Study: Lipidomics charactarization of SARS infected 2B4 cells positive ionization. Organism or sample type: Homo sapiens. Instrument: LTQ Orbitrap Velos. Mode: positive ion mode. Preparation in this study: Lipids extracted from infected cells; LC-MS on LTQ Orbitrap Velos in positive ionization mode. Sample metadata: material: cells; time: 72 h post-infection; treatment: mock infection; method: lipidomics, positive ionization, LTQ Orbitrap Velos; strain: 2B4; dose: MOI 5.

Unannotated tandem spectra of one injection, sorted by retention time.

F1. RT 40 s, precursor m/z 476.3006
mz 459.1992 intens 999 | mz 458.1620 intens 485 | mz 420.2213 intens 204 | mz 441.1525 intens 126 | mz 467.0764 intens 112 | mz 432.2905 intens 72 | mz 467.8794 intens 61 | mz 417.2203 intens 60 | mz 440.1772 intens 54 | mz 416.1465 intens 47 | mz 419.2179 intens 47 | mz 431.3762 intens 43 | mz 404.4017 intens 40.

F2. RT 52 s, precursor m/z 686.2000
mz 674.3853 intens 999 | mz 431.0959 intens 436 | mz 668.2354 intens 182 | mz 429.0717 intens 173 | mz 430.1001 intens 159 | mz 669.1701 intens 151 | mz 677.1472 intens 67 | mz 659.8012 intens 63 | mz 309.3188 intens 58 | mz 340.9995 intens 51 | mz 355.0341 intens 49 | mz 357.1059 intens 48 | mz 343.0262 intens 46 | mz 642.2129 intens 45.

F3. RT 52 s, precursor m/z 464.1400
mz 404.9358 intens 999 | mz 219.8597 intens 342 | mz 114.9860 intens 292 | mz 197.9573 intens 267 | mz 293.7796 intens 267.

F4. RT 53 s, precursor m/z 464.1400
mz 446.2066 intens 999 | mz 447.2222 intens 952 | mz 455.0732 intens 288 | mz 428.3363 intens 160 | mz 404.1279 intens 109 | mz 429.3015 intens 109 | mz 445.4142 intens 102 | mz 420.2576 intens 95 | mz 418.2362 intens 91 | mz 455.8086 intens 89 | mz 452.9525 intens 84 | mz 433.3130 intens 64 | mz 407.1755 intens 62 | mz 436.2704 intens 59.

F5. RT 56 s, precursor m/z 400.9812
mz 383.1535 intens 999 | mz 382.2771 intens 170 | mz 300.1940 intens 162 | mz 357.1607 intens 159 | mz 365.1839 intens 150 | mz 384.1932 intens 146 | mz 301.1916 intens 121 | mz 386.0196 intens 119 | mz 299.0302 intens 116 | mz 341.1742 intens 115 | mz 355.0511 intens 101 | mz 184.0918 intens 99 | mz 328.7964 intens 75 | mz 392.6905 intens 73.

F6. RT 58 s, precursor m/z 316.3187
mz 298.1117 intens 999 | mz 299.0247 intens 630 | mz 270.2139 intens 177 | mz 286.0035 intens 136 | mz 306.6673 intens 117 | mz 271.0390 intens 97 | mz 256.2042 intens 79 | mz 106.0422 intens 76 | mz 173.1660 intens 58 | mz 188.2342 intens 56 | mz 280.2761 intens 56 | mz 281.1140 intens 56 | mz 257.1671 intens 50 | mz 230.1172 intens 48.

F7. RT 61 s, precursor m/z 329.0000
mz 311.1787 intens 999 | mz 252.9597 intens 901 | mz 250.9771 intens 402 | mz 215.1328 intens 98 | mz 174.9358 intens 89 | mz 229.1621 intens 88 | mz 312.1471 intens 76 | mz 176.9117 intens 75 | mz 310.3240 intens 74 | mz 97.0990 intens 44 | mz 187.0504 intens 43.

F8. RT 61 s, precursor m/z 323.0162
mz 323.0157 intens 999 | mz 304.0217 intens 129 | mz 305.0250 intens 51 | mz 295.0211 intens 41 | mz 251.0316 intens 25 | mz 98.9834 intens 18 | mz 175.0017 intens 6 | mz 305.1690 intens 6.

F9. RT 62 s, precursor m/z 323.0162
mz 305.1542 intens 999 | mz 306.1196 intens 383 | mz 287.2787 intens 317 | mz 279.2476 intens 182 | mz 249.1658 intens 179 | mz 288.0266 intens 177 | mz 304.3634 intens 152 | mz 211.0436 intens 151 | mz 263.2638 intens 142 | mz 259.2567 intens 129 | mz 281.2624 intens 109 | mz 295.1800 intens 107 | mz 277.2743 intens 94 | mz 316.7441 intens 81.

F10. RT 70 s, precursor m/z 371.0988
mz 285.0076 intens 999 | mz 355.0672 intens 375 | mz 268.2612 intens 154 | mz 111.0431 intens 124 | mz 91.0567 intens 122 | mz 266.9960 intens 89 | mz 129.0541 intens 82 | mz 133.0850 intens 80 | mz 268.9799 intens 52 | mz 167.0549 intens 47 | mz 297.3169 intens 42.

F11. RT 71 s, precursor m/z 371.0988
mz 355.0580 intens 999 | mz 259.2429 intens 168 | mz 353.1784 intens 134 | mz 241.1658 intens 65 | mz 129.0475 intens 46.

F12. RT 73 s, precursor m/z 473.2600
mz 455.1786 intens 999 | mz 456.1509 intens 443 | mz 464.0353 intens 350 | mz 431.0999 intens 294 | mz 429.1724 intens 254 | mz 413.1572 intens 248 | mz 417.2795 intens 223 | mz 375.1966 intens 210 | mz 437.2397 intens 165 | mz 446.1941 intens 129 | mz 427.1446 intens 117 | mz 464.6681 intens 105 | mz 368.1528 intens 105 | mz 457.9622 intens 100.

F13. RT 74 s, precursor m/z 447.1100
mz 431.0619 intens 999 | mz 429.1728 intens 249 | mz 430.1107 intens 85 | mz 438.0663 intens 72 | mz 403.2213 intens 61 | mz 343.0299 intens 53 | mz 428.5005 intens 50 | mz 289.1454 intens 48 | mz 416.2190 intens 46.

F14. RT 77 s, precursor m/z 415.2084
mz 119.0344 intens 999 | mz 295.0604 intens 275 | mz 397.1721 intens 100 | mz 277.0505 intens 77 | mz 126.9546 intens 67 | mz 132.9454 intens 62.

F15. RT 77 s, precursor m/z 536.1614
mz 299.0596 intens 999 | mz 281.0491 intens 625 | mz 149.0437 intens 473 | mz 415.0330 intens 364 | mz 344.9738 intens 227 | mz 359.0259 intens 137 | mz 167.0543 intens 125 | mz 221.0827 intens 92 | mz 520.9146 intens 90 | mz 223.0620 intens 88 | mz 341.0150 intens 80 | mz 239.0928 intens 58.

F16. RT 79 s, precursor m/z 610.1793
mz 285.0075 intens 999 | mz 355.0670 intens 804 | mz 221.0825 intens 453 | mz 299.0596 intens 370 | mz 149.0437 intens 363 | mz 281.0490 intens 246 | mz 239.0929 intens 221 | mz 400.9819 intens 191 | mz 91.0568 intens 158 | mz 344.9729 intens 137 | mz 418.9907 intens 113 | mz 167.0543 intens 80 | mz 268.9771 intens 67 | mz 225.0410 intens 65.

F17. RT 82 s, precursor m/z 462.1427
mz 445.0923 intens 999 | mz 444.2118 intens 289 | mz 453.1898 intens 147 | mz 427.1750 intens 65 | mz 402.1439 intens 41.

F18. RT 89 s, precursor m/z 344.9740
mz 327.1213 intens 999 | mz 326.2884 intens 180 | mz 328.9570 intens 160 | mz 328.1247 intens 85 | mz 233.0804 intens 66 | mz 300.9730 intens 62.

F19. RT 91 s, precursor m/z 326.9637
mz 326.9612 intens 999 | mz 98.9835 intens 501 | mz 174.9909 intens 115 | mz 308.0598 intens 34 | mz 233.0348 intens 28.

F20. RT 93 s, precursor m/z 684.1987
mz 359.0254 intens 999 | mz 355.0663 intens 525 | mz 341.0148 intens 519 | mz 221.0828 intens 326 | mz 429.0853 intens 238 | mz 149.0436 intens 231 | mz 225.0412 intens 201 | mz 285.0068 intens 190 | mz 299.0601 intens 134 | mz 239.0930 intens 125 | mz 281.0507 intens 122 | mz 400.9828 intens 103 | mz 91.0562 intens 71 | mz 345.8226 intens 58.

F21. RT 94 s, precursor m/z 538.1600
mz 301.0566 intens 999 | mz 299.0595 intens 719 | mz 149.0438 intens 655 | mz 417.0313 intens 569 | mz 283.0456 intens 523 | mz 281.0491 intens 493 | mz 521.9142 intens 386 | mz 346.9708 intens 341 | mz 300.0600 intens 339 | mz 522.9129 intens 275 | mz 460.9486 intens 264 | mz 282.0495 intens 218 | mz 151.0403 intens 163 | mz 167.0543 intens 159.

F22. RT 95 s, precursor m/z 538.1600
mz 521.1454 intens 999 | mz 505.1191 intens 383 | mz 520.2207 intens 224 | mz 283.0042 intens 98 | mz 281.0395 intens 86 | mz 529.1459 intens 50 | mz 519.3992 intens 49.

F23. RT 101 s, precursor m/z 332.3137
mz 314.1052 intens 999 | mz 315.1324 intens 491 | mz 284.2796 intens 277 | mz 122.0844 intens 240 | mz 254.0249 intens 197 | mz 290.3226 intens 184 | mz 254.9915 intens 172 | mz 288.2361 intens 135 | mz 107.9662 intens 104 | mz 297.1612 intens 102 | mz 322.8511 intens 98 | mz 324.0163 intens 94 | mz 149.9130 intens 79 | mz 252.9986 intens 76.

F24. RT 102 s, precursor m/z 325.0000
mz 165.0871 intens 999 | mz 278.8124 intens 650 | mz 297.0082 intens 647 | mz 313.0035 intens 574 | mz 296.0219 intens 562 | mz 211.1283 intens 532 | mz 307.1508 intens 514 | mz 306.0315 intens 465 | mz 309.9595 intens 443 | mz 251.1550 intens 354 | mz 109.9749 intens 351 | mz 245.7572 intens 337 | mz 264.2930 intens 327 | mz 95.0851 intens 324.

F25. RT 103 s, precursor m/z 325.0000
mz 307.1339 intens 999 | mz 269.0843 intens 190 | mz 306.2193 intens 169 | mz 290.1608 intens 157 | mz 255.2087 intens 131 | mz 279.2912 intens 119 | mz 289.1764 intens 115 | mz 211.1503 intens 105 | mz 308.1101 intens 103 | mz 281.0290 intens 91 | mz 265.2511 intens 85 | mz 209.1719 intens 72 | mz 263.0517 intens 58 | mz 251.0718 intens 48.

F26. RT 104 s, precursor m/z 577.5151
mz 559.2137 intens 999 | mz 560.1622 intens 918 | mz 561.1514 intens 730 | mz 569.0999 intens 709 | mz 265.1862 intens 420 | mz 568.2618 intens 298 | mz 479.2209 intens 266 | mz 565.9877 intens 245 | mz 239.2439 intens 237 | mz 533.3037 intens 208 | mz 321.2782 intens 178 | mz 544.8962 intens 161 | mz 562.2510 intens 147 | mz 247.2148 intens 118.

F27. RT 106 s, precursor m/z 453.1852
mz 435.1703 intens 999 | mz 436.1906 intens 270 | mz 444.4540 intens 189 | mz 409.1801 intens 145 | mz 355.2027 intens 79 | mz 393.2618 intens 78 | mz 417.2383 intens 78 | mz 352.1429 intens 70 | mz 408.0663 intens 68 | mz 210.1144 intens 64 | mz 226.1459 intens 63 | mz 443.6867 intens 62 | mz 363.1537 intens 58 | mz 437.2770 intens 55.

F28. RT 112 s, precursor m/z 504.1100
mz 504.1159 intens 999 | mz 108.0437 intens 373 | mz 486.1057 intens 68 | mz 411.0591 intens 61 | mz 395.0626 intens 53 | mz 121.0276 intens 42 | mz 485.1199 intens 36 | mz 173.0942 intens 33 | mz 487.1024 intens 25 | mz 266.0410 intens 25 | mz 133.0853 intens 22 | mz 185.0806 intens 20 | mz 409.1099 intens 19 | mz 300.0640 intens 18.

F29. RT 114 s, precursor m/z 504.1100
mz 487.1583 intens 999 | mz 486.2374 intens 870 | mz 469.2542 intens 639 | mz 485.3889 intens 339 | mz 363.3372 intens 334 | mz 460.1225 intens 327 | mz 416.2801 intens 284 | mz 492.7075 intens 276 | mz 494.8792 intens 254 | mz 495.9471 intens 224 | mz 282.0441 intens 209 | mz 373.2953 intens 179 | mz 445.2364 intens 166 | mz 281.1063 intens 133.

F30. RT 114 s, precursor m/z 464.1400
mz 404.9375 intens 999 | mz 445.9982 intens 342 | mz 444.9471 intens 299 | mz 341.4069 intens 281 | mz 194.2093 intens 279 | mz 109.0074 intens 233 | mz 100.9484 intens 228 | mz 119.0481 intens 228 | mz 275.2323 intens 221 | mz 437.0862 intens 213 | mz 116.0418 intens 199.

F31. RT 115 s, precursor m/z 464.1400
mz 447.1280 intens 999 | mz 446.1367 intens 819 | mz 420.1973 intens 134 | mz 455.0670 intens 129 | mz 429.3413 intens 86 | mz 455.9330 intens 78 | mz 428.2626 intens 70 | mz 335.0312 intens 65 | mz 442.3131 intens 64 | mz 404.1809 intens 57 | mz 197.0635 intens 51 | mz 339.2571 intens 47 | mz 361.1166 intens 43 | mz 402.1512 intens 42.

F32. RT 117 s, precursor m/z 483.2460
mz 465.1063 intens 999 | mz 415.2533 intens 427 | mz 466.1614 intens 304 | mz 447.2654 intens 141 | mz 227.0457 intens 88 | mz 474.1906 intens 67 | mz 439.2162 intens 62 | mz 474.9397 intens 53 | mz 407.0626 intens 51 | mz 454.9648 intens 50 | mz 213.0891 intens 46 | mz 199.0945 intens 46 | mz 467.0552 intens 41.

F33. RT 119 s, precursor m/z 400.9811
mz 383.1878 intens 999 | mz 300.2084 intens 271 | mz 384.1200 intens 231 | mz 385.9952 intens 181 | mz 299.1441 intens 172 | mz 382.2971 intens 108 | mz 341.2044 intens 103 | mz 311.3295 intens 93 | mz 355.2965 intens 87 | mz 301.2457 intens 82 | mz 201.1072 intens 70 | mz 327.2209 intens 61 | mz 329.1176 intens 61 | mz 283.2943 intens 61.

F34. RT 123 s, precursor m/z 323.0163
mz 323.0155 intens 999 | mz 304.0215 intens 115 | mz 305.0245 intens 49 | mz 295.0206 intens 35 | mz 251.0321 intens 29 | mz 98.9829 intens 7 | mz 175.0003 intens 6.

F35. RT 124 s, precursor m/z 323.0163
mz 305.1039 intens 999 | mz 305.9967 intens 182 | mz 304.2243 intens 137 | mz 287.1611 intens 112 | mz 277.1598 intens 89 | mz 267.1485 intens 81 | mz 263.2646 intens 79 | mz 314.8940 intens 76 | mz 279.1482 intens 72 | mz 237.0136 intens 61 | mz 316.8800 intens 58 | mz 213.0860 intens 49 | mz 287.9410 intens 45.

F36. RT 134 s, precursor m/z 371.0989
mz 285.0074 intens 999 | mz 355.0659 intens 306 | mz 129.0536 intens 111 | mz 91.0567 intens 109 | mz 268.2625 intens 105 | mz 111.0431 intens 103 | mz 133.0852 intens 67 | mz 101.0589 intens 63 | mz 266.9967 intens 62 | mz 217.0439 intens 62 | mz 149.0431 intens 57 | mz 237.9629 intens 54 | mz 308.9366 intens 49 | mz 341.8251 intens 48.

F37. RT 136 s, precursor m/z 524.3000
mz 506.2065 intens 999 | mz 339.2364 intens 378 | mz 507.2720 intens 201 | mz 481.1842 intens 56 | mz 515.1398 intens 47.

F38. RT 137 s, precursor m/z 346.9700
mz 108.0436 intens 999 | mz 329.0486 intens 286 | mz 311.0393 intens 79 | mz 269.9750 intens 75 | mz 254.0420 intens 64.

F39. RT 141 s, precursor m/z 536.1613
mz 299.0596 intens 999 | mz 281.0491 intens 658 | mz 149.0438 intens 452 | mz 415.0331 intens 350 | mz 344.9735 intens 256 | mz 359.0252 intens 143 | mz 167.0544 intens 127 | mz 520.9138 intens 123 | mz 221.0826 intens 108 | mz 223.0619 intens 83 | mz 341.0153 intens 80 | mz 239.0935 intens 58.

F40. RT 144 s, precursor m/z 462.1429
mz 445.0941 intens 999 | mz 444.0916 intens 362 | mz 453.7742 intens 66 | mz 426.9991 intens 58 | mz 452.9934 intens 57 | mz 417.2902 intens 43 | mz 418.2707 intens 41.

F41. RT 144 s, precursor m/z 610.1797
mz 355.0669 intens 999 | mz 285.0073 intens 298 | mz 221.0825 intens 248 | mz 299.0595 intens 184 | mz 149.0435 intens 142 | mz 281.0493 intens 129 | mz 239.0929 intens 120 | mz 400.9818 intens 92 | mz 415.0329 intens 84 | mz 418.9911 intens 70 | mz 344.9745 intens 53 | mz 425.3225 intens 41 | mz 91.0569 intens 40.

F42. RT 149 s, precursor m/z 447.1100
mz 431.0588 intens 999 | mz 429.1526 intens 228 | mz 430.0814 intens 114 | mz 403.1508 intens 49 | mz 342.9893 intens 48.

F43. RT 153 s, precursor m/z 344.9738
mz 327.1888 intens 999 | mz 326.2901 intens 121 | mz 328.9184 intens 100 | mz 328.1805 intens 76 | mz 313.3112 intens 56 | mz 233.1437 intens 54 | mz 301.1214 intens 53.

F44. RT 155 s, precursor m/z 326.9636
mz 326.9612 intens 999 | mz 98.9835 intens 507 | mz 174.9909 intens 111 | mz 233.0341 intens 34 | mz 308.0592 intens 23 | mz 285.0078 intens 23.

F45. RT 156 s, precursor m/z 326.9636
mz 250.9688 intens 999 | mz 309.1453 intens 230 | mz 175.0228 intens 73 | mz 133.0449 intens 47 | mz 310.1363 intens 41.

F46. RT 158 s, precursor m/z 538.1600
mz 301.0565 intens 999 | mz 299.0596 intens 780 | mz 417.0307 intens 669 | mz 149.0437 intens 657 | mz 283.0459 intens 605 | mz 502.0523 intens 533 | mz 281.0493 intens 518 | mz 521.9136 intens 502 | mz 300.0599 intens 370 | mz 346.9705 intens 309 | mz 522.9119 intens 261 | mz 282.0488 intens 258 | mz 460.9489 intens 249 | mz 520.0751 intens 204.

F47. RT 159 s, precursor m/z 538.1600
mz 521.1012 intens 999 | mz 520.1158 intens 388 | mz 505.0139 intens 273 | mz 282.9669 intens 101 | mz 280.9692 intens 61.

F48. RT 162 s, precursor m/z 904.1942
mz 886.2440 intens 999 | mz 887.2209 intens 845 | mz 869.3353 intens 227 | mz 833.2401 intens 219 | mz 860.3247 intens 181 | mz 845.2696 intens 180 | mz 888.1845 intens 161 | mz 894.2172 intens 100 | mz 401.2130 intens 91 | mz 873.5828 intens 84 | mz 810.7339 intens 83 | mz 413.0972 intens 83 | mz 882.2258 intens 83 | mz 448.0612 intens 75.

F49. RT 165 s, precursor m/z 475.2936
mz 419.2090 intens 999 | mz 457.2253 intens 205 | mz 416.1802 intens 173 | mz 363.1669 intens 129 | mz 458.1454 intens 126 | mz 466.5050 intens 66 | mz 459.1208 intens 60 | mz 432.1248 intens 54 | mz 431.1870 intens 54 | mz 415.2566 intens 48.

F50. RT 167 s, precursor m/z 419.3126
mz 297.0372 intens 999 | mz 315.0471 intens 603 | mz 298.0398 intens 139 | mz 279.0270 intens 101 | mz 149.0211 intens 95 | mz 307.1059 intens 90 | mz 316.0506 intens 76 | mz 187.1998 intens 46.

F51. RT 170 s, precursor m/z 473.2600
mz 455.1858 intens 999 | mz 456.1439 intens 655 | mz 413.0836 intens 333 | mz 431.1104 intens 318 | mz 464.0449 intens 291 | mz 464.9128 intens 285 | mz 417.1662 intens 226 | mz 429.1478 intens 221 | mz 416.0609 intens 105 | mz 401.3777 intens 102 | mz 445.4131 intens 102 | mz 467.4039 intens 86 | mz 397.3472 intens 81 | mz 386.9741 intens 71.

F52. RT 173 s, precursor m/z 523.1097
mz 108.0437 intens 999 | mz 184.0721 intens 315 | mz 523.1038 intens 189 | mz 505.0959 intens 115 | mz 412.0416 intens 98 | mz 104.1060 intens 58 | mz 463.9221 intens 58 | mz 95.0854 intens 50 | mz 504.9980 intens 40.

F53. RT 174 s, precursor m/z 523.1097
mz 505.1213 intens 999 | mz 504.4089 intens 219 | mz 506.0583 intens 197 | mz 184.0606 intens 110 | mz 479.2337 intens 60 | mz 425.3043 intens 42.

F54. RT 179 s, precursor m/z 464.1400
mz 404.9376 intens 999 | mz 445.9956 intens 265 | mz 263.2443 intens 148 | mz 439.4026 intens 147 | mz 310.3128 intens 146 | mz 382.4153 intens 145 | mz 235.7749 intens 141 | mz 252.9391 intens 136 | mz 377.2286 intens 135 | mz 288.7816 intens 134 | mz 239.7691 intens 128 | mz 385.7314 intens 117 | mz 326.1956 intens 113.

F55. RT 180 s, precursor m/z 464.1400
mz 447.1094 intens 999 | mz 446.1466 intens 937 | mz 455.4795 intens 124 | mz 404.2079 intens 122 | mz 429.1940 intens 107 | mz 445.5114 intens 102 | mz 420.2390 intens 73 | mz 428.2186 intens 72 | mz 452.6778 intens 52 | mz 408.2443 intens 51 | mz 436.3222 intens 48 | mz 405.1288 intens 46 | mz 432.7480 intens 45.

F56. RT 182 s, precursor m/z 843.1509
mz 412.0419 intens 999 | mz 411.0578 intens 751 | mz 808.1119 intens 316.

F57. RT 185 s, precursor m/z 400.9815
mz 383.2132 intens 999 | mz 385.9854 intens 544 | mz 300.1352 intens 275 | mz 384.1936 intens 266 | mz 301.1532 intens 225 | mz 299.1176 intens 196 | mz 382.4256 intens 149 | mz 365.3264 intens 140 | mz 392.4839 intens 103 | mz 357.2078 intens 95 | mz 329.1383 intens 86 | mz 199.0665 intens 84 | mz 355.3477 intens 82 | mz 379.1732 intens 75.

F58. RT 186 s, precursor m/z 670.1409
mz 653.1757 intens 999 | mz 652.4136 intens 518 | mz 651.5977 intens 185 | mz 626.3192 intens 153 | mz 635.3112 intens 131 | mz 650.3046 intens 104 | mz 654.5001 intens 90 | mz 657.5477 intens 88 | mz 571.6669 intens 72 | mz 608.4100 intens 69 | mz 572.6660 intens 61 | mz 629.1850 intens 59 | mz 661.7171 intens 59 | mz 516.0646 intens 55.

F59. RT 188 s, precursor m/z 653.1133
mz 635.3057 intens 999 | mz 634.6104 intens 345 | mz 636.2701 intens 175 | mz 643.7307 intens 155 | mz 468.3690 intens 126 | mz 467.3953 intens 68 | mz 609.4486 intens 61 | mz 578.3796 intens 57 | mz 517.2697 intens 55 | mz 263.3195 intens 52 | mz 618.3028 intens 51 | mz 617.3621 intens 50 | mz 641.5778 intens 47 | mz 625.2020 intens 46.

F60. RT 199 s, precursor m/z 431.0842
mz 320.8976 intens 999 | mz 413.0963 intens 505 | mz 318.8618 intens 490 | mz 343.0569 intens 430 | mz 158.9758 intens 202 | mz 208.8840 intens 86 | mz 414.1521 intens 78 | mz 311.2414 intens 77 | mz 341.9749 intens 53 | mz 294.9664 intens 51 | mz 211.0342 intens 50 | mz 341.0470 intens 50.
